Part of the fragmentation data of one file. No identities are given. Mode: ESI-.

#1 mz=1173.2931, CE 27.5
60-100%: [593.151]
25-60%: [353.066 383.077 579.135]
5-25%: [297.076 325.071 369.061 399.072 473.108 594.155]

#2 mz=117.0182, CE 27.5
60-100%: [73.028]
5-25%: [99.007 117.018]
0-5%: [74.032]

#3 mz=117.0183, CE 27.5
60-100%: [73.028]
5-25%: [99.008 117.018]
0-5%: [71.013 74.032]

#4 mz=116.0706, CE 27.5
60-100%: [73.028]
25-60%: [116.071]
5-25%: [99.008]
0-5%: [59.013 71.012 71.049 71.067 72.016 87.008 99.925]

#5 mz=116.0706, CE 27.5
60-100%: [73.028 116.071]
5-25%: [99.008]
0-5%: [59.012 70.923 71.012 71.049 72.016 74.023 99.925]

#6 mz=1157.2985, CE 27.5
60-100%: [285.040 593.151]
25-60%: [563.140]
5-25%: [133.028 284.033 286.044 339.051 369.061 399.072 594.154]

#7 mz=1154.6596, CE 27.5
60-100%: [476.278]
25-60%: [171.005]
5-25%: [96.968 152.995 477.281]
0-5%: [402.241 577.269]

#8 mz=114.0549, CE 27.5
60-100%: [114.055]
5-25%: [87.007]
0-5%: [59.012 66.034 71.013 86.023 112.039]

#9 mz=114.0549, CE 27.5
60-100%: [114.055]
5-25%: [71.013 87.007]
0-5%: [59.013 66.034 71.049 73.039 85.028 86.024 86.032]

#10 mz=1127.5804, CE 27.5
60-100%: [555.284]
25-60%: [80.964]
5-25%: [79.956 94.980 164.985 225.007 556.287]
0-5%: [148.990 152.985 255.233]

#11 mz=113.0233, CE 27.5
60-100%: [85.028]
25-60%: [57.033]
5-25%: [55.018 66.034 71.012 83.013 84.020 113.023]
0-5%: [86.023 86.032]

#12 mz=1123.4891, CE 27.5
60-100%: [78.958 152.995 245.043 481.257]
25-60%: [253.217]
5-25%: [171.005 482.260 1123.491]
0-5%: [96.968 478.295]

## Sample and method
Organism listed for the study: Passiflora edulis
MS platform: Q Exactive
Dataset: Reference metabolome of Passiflora edulis, several tissues, redundant spectra removed
